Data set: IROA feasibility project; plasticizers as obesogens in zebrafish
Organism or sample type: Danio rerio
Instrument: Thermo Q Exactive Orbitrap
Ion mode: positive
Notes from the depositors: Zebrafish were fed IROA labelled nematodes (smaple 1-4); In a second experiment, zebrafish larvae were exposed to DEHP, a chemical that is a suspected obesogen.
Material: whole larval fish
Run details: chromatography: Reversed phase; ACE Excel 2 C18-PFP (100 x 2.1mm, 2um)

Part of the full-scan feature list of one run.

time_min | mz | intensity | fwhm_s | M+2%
1.85 | 190.499 | 4.0e4 | 5 | -
1.85 | 236.110 | 7.2e4 | 5 | -
1.85 | 128.107 | 6.2e4 | 4 | -
1.86 | 244.129 | 1.3e5 | 5 | -
1.87 | 168.065 | 6.2e4 | 3 | -
1.94 | 175.107 | 8.2e4 | 3 | -
1.94 | 273.653 | 1.0e5 | 5 | -
1.96 | 126.524 | 3.8e4 | 4 | -
1.96 | 138.043 | 7.2e4 | 3 | -
1.96 | 295.066 | 2.3e5 | 3 | -
1.96 | 182.104 | 1.2e5 | 4 | -
1.96 | 183.051 | 4.4e4 | 3 | -
1.98 | 175.002 | 1.9e5 | 5 | -
2.01 | 90.503 | 3.8e4 | 25 | -
2.02 | 75.026 | 3.7e4 | 10 | -
2.06 | 117.055 | 9.5e4 | 3 | -
2.14 | 187.108 | 6.1e4 | 5 | -
2.16 | 126.027 | 4.7e4 | 30 | -
2.17 | 112.050 | 3.0e5 | 4 | -
2.17 | 228.097 | 7.5e4 | 4 | -
2.17 | 244.129 | 5.6e4 | 5 | -
2.17 | 266.053 | 4.4e4 | 4 | -
2.18 | 250.080 | 9.3e4 | 4 | -
2.22 | 232.128 | 1.8e5 | 4 | -
2.22 | 122.027 | 1.7e5 | 3 | -
2.22 | 117.518 | 3.7e4 | 4 | -
2.22 | 131.033 | 1.4e5 | 4 | -
2.22 | 224.110 | 9.0e4 | 4 | -
2.22 | 101.023 | 8.4e4 | 3 | -
2.22 | 123.048 | 7.0e4 | 3 | -
2.22 | 179.004 | 6.5e4 | 3 | -
2.23 | 119.524 | 3.0e5 | 3 | -
2.23 | 145.029 | 1.7e5 | 3 | -
2.23 | 110.519 | 1.7e5 | 3 | -
2.23 | 104.034 | 5.0e4 | 7 | -
2.23 | 202.020 | 4.2e4 | 3 | -
2.36 | 107.033 | 4.0e4 | 31 | -
2.40 | 187.986 | 1.1e5 | 311 | -
2.46 | 332.075 | 3.9e4 | 4 | -
2.47 | 79.520 | 8.9e4 | 17 | -
2.48 | 90.503 | 3.9e4 | 8 | -
2.49 | 95.153 | 1.1e5 | 4 | -
2.49 | 164.147 | 9.0e4 | 3 | -
2.49 | 143.162 | 7.1e4 | 4 | -
2.49 | 140.152 | 1.3e5 | 4 | -
2.49 | 145.954 | 4.2e4 | 311 | -
2.50 | 144.168 | 1.1e5 | 4 | -
2.50 | 169.976 | 6.6e4 | 308 | -
2.50 | 119.045 | 3.9e4 | 5 | -
2.51 | 100.932 | 4.0e4 | 308 | -
2.51 | 97.968 | 4.2e4 | 313 | -
2.51 | 133.099 | 3.9e4 | 4 | -
2.52 | 90.110 | 5.7e4 | 4 | -
2.53 | 139.119 | 1.2e5 | 4 | -
2.53 | 154.083 | 7.9e4 | 4 | -
2.53 | 136.115 | 4.8e4 | 4 | -
2.53 | 125.071 | 3.9e4 | 5 | -
2.53 | 222.074 | 3.8e4 | 4 | -
2.53 | 160.104 | 2.0e5 | 4 | -
2.54 | 127.989 | 5.7e4 | 306 | -
2.54 | 134.106 | 4.8e4 | 4 | -
2.55 | 143.959 | 9.0e4 | 314 | -
2.55 | 138.076 | 8.1e4 | 1 | -
2.56 | 142.962 | 6.1e4 | 312 | -
2.56 | 90.548 | 3.8e4 | 13 | -
2.57 | 91.524 | 4.6e4 | 37 | -
2.58 | 166.073 | 3.9e4 | 4 | -
2.58 | 82.022 | 3.6e4 | 13 | -
2.59 | 88.076 | 9.8e4 | 135 | -
2.70 | 102.535 | 3.6e4 | 18 | -
2.73 | 175.107 | 4.9e4 | 5 | -
2.73 | 245.076 | 6.9e4 | 4 | -
2.74 | 113.034 | 2.5e5 | 4 | -
2.74 | 142.123 | 1.2e5 | 6 | -
2.74 | 267.058 | 4.9e4 | 4 | -
2.74 | 171.534 | 7.9e4 | 4 | -
2.77 | 79.022 | 5.2e4 | 6 | -
2.81 | 90.977 | 9.7e4 | 17 | -
2.88 | 121.040 | 2.1e5 | 4 | -
2.88 | 161.032 | 4.2e4 | 4 | -
2.98 | 79.021 | 4.9e4 | 7 | -
3.00 | 90.977 | 8.9e4 | 1 | -
3.02 | 137.987 | 1.2e5 | 311 | -
3.05 | 126.028 | 4.7e4 | 48 | -
3.09 | 182.067 | 1.3e5 | 5 | -
3.13 | 153.052 | 1.3e5 | 6 | -
3.14 | 113.060 | 9.7e4 | 8 | -
3.15 | 238.092 | 9.4e4 | 4 | -
3.15 | 240.109 | 4.8e4 | 5 | -
3.15 | 239.101 | 1.0e5 | 5 | -
3.15 | 165.064 | 4.2e4 | 5 | -
3.19 | 189.521 | 4.7e4 | 5 | -
3.20 | 322.077 | 1.4e5 | 5 | -
3.20 | 201.028 | 4.2e4 | 4 | -
3.25 | 108.536 | 3.7e4 | 48 | -
3.26 | 267.062 | 3.8e4 | 5 | -
3.36 | 91.524 | 4.4e4 | 100 | -
3.38 | 272.053 | 5.6e4 | 5 | -
3.38 | 125.069 | 5.0e4 | 5 | -
3.38 | 136.076 | 2.2e5 | 5 | -
